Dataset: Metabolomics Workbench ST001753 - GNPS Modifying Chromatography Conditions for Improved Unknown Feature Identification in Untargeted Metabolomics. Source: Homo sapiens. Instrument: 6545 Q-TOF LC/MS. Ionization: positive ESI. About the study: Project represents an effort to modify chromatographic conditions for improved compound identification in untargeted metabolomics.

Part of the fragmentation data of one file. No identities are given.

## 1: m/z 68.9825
m/z 52.9405; I 1.00

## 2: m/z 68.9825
m/z 41.0021; I 0.21
m/z 41.0379; I 1.00
m/z 53.0386; I 0.09

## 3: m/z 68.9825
m/z 41.0394; I 1.00
m/z 42.0314; I 0.36
m/z 42.1321; I 0.10
m/z 67.1200; I 0.67

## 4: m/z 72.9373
m/z 41.0385; I 0.06
m/z 43.0175; I 0.05
m/z 45.0347; I 0.17
m/z 55.0546; I 0.05
m/z 55.9347; I 0.93
m/z 72.9372; I 1.00

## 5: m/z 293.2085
m/z 83.0481; I 0.07
m/z 85.0626; I 0.09
m/z 95.0856; I 0.13
m/z 99.9686; I 0.10
m/z 120.0831; I 0.10
m/z 158.8679; I 0.09
m/z 165.0910; I 0.06
m/z 166.0863; I 0.06
m/z 172.9298; I 0.04
m/z 179.0327; I 0.07
m/z 192.8851; I 0.26
m/z 201.8810; I 0.05
m/z 202.8447; I 0.06
m/z 204.8312; I 0.12
m/z 207.8833; I 0.10
m/z 212.8723; I 0.13
m/z 216.8640; I 0.11
m/z 225.0522; I 0.09
m/z 231.1724; I 0.10
m/z 234.8918; I 0.06
m/z 246.8110; I 0.08
m/z 293.2075; I 1.00

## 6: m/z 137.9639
m/z 52.9472; I 0.21
m/z 54.0407; I 0.49
m/z 54.0680; I 0.03
m/z 55.9357; I 0.60
m/z 55.9448; I 0.43
m/z 67.0527; I 0.09
m/z 81.9364; I 1.00
m/z 92.0495; I 0.53
m/z 94.0571; I 0.13
m/z 96.9382; I 0.10
m/z 106.0023; I 0.27

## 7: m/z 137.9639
m/z 66.9638; I 0.25
m/z 72.9368; I 0.11
m/z 81.9369; I 1.00
m/z 92.9404; I 0.08
m/z 92.9937; I 0.14
m/z 94.0649; I 0.17
m/z 96.8947; I 0.19
m/z 109.9404; I 0.05
m/z 120.0472; I 0.15

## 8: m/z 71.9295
m/z 40.0562; I 0.06
m/z 42.0338; I 0.69
m/z 42.0600; I 0.04
m/z 44.0501; I 0.68
m/z 53.1103; I 0.10
m/z 55.9336; I 0.80
m/z 55.9577; I 0.52
m/z 57.0572; I 0.18
m/z 70.0659; I 0.20
m/z 71.9297; I 1.00

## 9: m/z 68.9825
m/z 41.0028; I 0.50
m/z 41.0383; I 0.92
m/z 42.0344; I 1.00

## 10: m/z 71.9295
m/z 40.0543; I 0.07
m/z 42.0359; I 0.34
m/z 44.0223; I 0.13
m/z 44.0502; I 1.00
m/z 55.0536; I 0.15
m/z 55.9342; I 0.44
m/z 55.9572; I 0.94
m/z 57.0572; I 0.23
m/z 71.9293; I 0.47

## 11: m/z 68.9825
m/z 40.4952; I 0.67
m/z 41.0394; I 0.12
m/z 42.0338; I 1.00
m/z 53.0360; I 0.16

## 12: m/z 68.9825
m/z 41.0384; I 0.32
m/z 42.0342; I 1.00
m/z 52.9395; I 0.14

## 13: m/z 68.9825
m/z 42.0342; I 1.00

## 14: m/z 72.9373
m/z 43.0182; I 0.07
m/z 43.0347; I 0.03
m/z 45.0344; I 0.11
m/z 55.0540; I 0.04
m/z 55.9347; I 0.83
m/z 72.9373; I 1.00

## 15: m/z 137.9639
m/z 41.0382; I 0.14
m/z 52.9483; I 0.27
m/z 54.9464; I 0.19
m/z 72.9374; I 0.09
m/z 75.9874; I 0.39
m/z 77.0402; I 0.19
m/z 78.0322; I 0.06
m/z 81.0567; I 0.15
m/z 81.9370; I 1.00
m/z 81.9666; I 0.03
m/z 106.0034; I 0.20
m/z 110.0593; I 0.19

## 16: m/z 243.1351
m/z 43.0285; I 0.18
m/z 74.9380; I 0.66
m/z 81.0726; I 1.00
m/z 84.9586; I 0.92
m/z 105.0698; I 0.45
m/z 117.0688; I 0.59
m/z 124.1180; I 0.38
m/z 129.0665; I 0.46
m/z 150.8755; I 0.20
m/z 168.8674; I 0.84
m/z 168.8838; I 0.78
m/z 174.8610; I 0.12
m/z 181.8928; I 0.19
m/z 182.8642; I 0.54
m/z 182.9016; I 0.04
m/z 196.8586; I 0.23
m/z 202.8509; I 0.13
m/z 212.0870; I 0.12
m/z 226.0792; I 0.46

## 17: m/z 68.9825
m/z 40.4941; I 0.40
m/z 41.0385; I 1.00
m/z 42.0329; I 0.20

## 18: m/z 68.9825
m/z 41.0385; I 1.00
m/z 42.0328; I 0.76
m/z 42.1187; I 0.40

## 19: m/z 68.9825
m/z 41.0388; I 1.00
m/z 54.1331; I 0.04
m/z 55.9937; I 0.09

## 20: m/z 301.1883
m/z 83.0204; I 0.05
m/z 84.0086; I 0.04
m/z 97.0661; I 0.02
m/z 105.0681; I 0.02
m/z 106.0348; I 0.05
m/z 159.0404; I 0.02
m/z 164.8730; I 0.14
m/z 171.1211; I 0.02
m/z 188.9379; I 0.02
m/z 193.8643; I 0.01
m/z 197.1293; I 0.04
m/z 206.8780; I 0.02
m/z 213.1660; I 0.01
m/z 226.9041; I 0.04
m/z 229.9246; I 0.02
m/z 239.8751; I 0.02
m/z 240.8723; I 0.02
m/z 241.0847; I 0.03
m/z 241.1501; I 0.02
m/z 241.8611; I 0.02
m/z 256.8933; I 0.06
m/z 301.1879; I 1.00

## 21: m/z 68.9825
m/z 41.0389; I 0.86
m/z 42.0330; I 1.00

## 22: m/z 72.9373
m/z 41.0374; I 0.03
m/z 43.0191; I 0.05
m/z 44.0496; I 0.10
m/z 45.0339; I 0.13
m/z 55.9347; I 0.85
m/z 72.9372; I 1.00

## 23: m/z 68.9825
m/z 41.0387; I 1.00
m/z 41.0633; I 0.04
m/z 41.0734; I 0.04
m/z 42.0344; I 0.68
m/z 42.4239; I 0.03

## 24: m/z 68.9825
m/z 42.0232; I 1.00
m/z 42.6852; I 0.11

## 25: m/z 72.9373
m/z 43.0187; I 0.04
m/z 45.0343; I 0.13
m/z 55.9347; I 1.00
m/z 72.9372; I 0.84

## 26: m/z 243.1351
m/z 69.0687; I 0.18
m/z 98.9608; I 0.27
m/z 165.9345; I 0.31
m/z 165.9678; I 0.03
m/z 166.8706; I 0.09
m/z 169.8668; I 0.23
m/z 174.8603; I 0.05
m/z 197.8561; I 0.16
m/z 211.0552; I 0.46
m/z 224.9097; I 0.19
m/z 226.0774; I 0.36
m/z 226.1411; I 0.01
m/z 243.1327; I 1.00

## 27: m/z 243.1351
m/z 43.0178; I 0.37
m/z 43.0312; I 0.05
m/z 73.0370; I 0.20
m/z 88.9755; I 1.00
m/z 89.0033; I 0.08
m/z 89.0296; I 0.03
m/z 105.0319; I 0.65
m/z 121.1024; I 0.43
m/z 141.9887; I 0.35
m/z 143.0827; I 0.58
m/z 143.1433; I 0.04
m/z 153.8617; I 0.18
m/z 168.8699; I 0.56
m/z 170.8633; I 0.31
m/z 170.9715; I 0.29
m/z 173.8637; I 0.05
m/z 180.8943; I 0.15
m/z 197.8938; I 0.03
m/z 202.8710; I 0.09
m/z 211.0574; I 0.03
m/z 211.8690; I 0.15
m/z 215.1420; I 0.12

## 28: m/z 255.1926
m/z 81.0684; I 0.49
m/z 83.0832; I 0.32
m/z 83.1035; I 0.04
m/z 95.0817; I 1.00
m/z 98.9838; I 0.34
m/z 100.0406; I 0.17
m/z 109.0964; I 0.12
m/z 115.0749; I 0.33
m/z 131.0691; I 0.08
m/z 134.0964; I 0.16
m/z 135.0827; I 0.44
m/z 142.8735; I 0.29
m/z 143.0817; I 0.12
m/z 163.1440; I 0.18
m/z 165.0569; I 0.17
m/z 166.1571; I 0.17
m/z 166.9639; I 0.08
m/z 181.9161; I 0.18
m/z 191.1388; I 0.47
m/z 255.1953; I 0.75

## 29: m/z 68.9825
m/z 40.9701; I 0.40
m/z 41.0395; I 0.93
m/z 42.0348; I 1.00
m/z 42.1369; I 0.30

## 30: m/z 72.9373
m/z 41.0259; I 0.02
m/z 43.0190; I 0.03
m/z 45.0343; I 0.12
m/z 45.0452; I 0.05
m/z 55.9347; I 0.60
m/z 72.9372; I 1.00
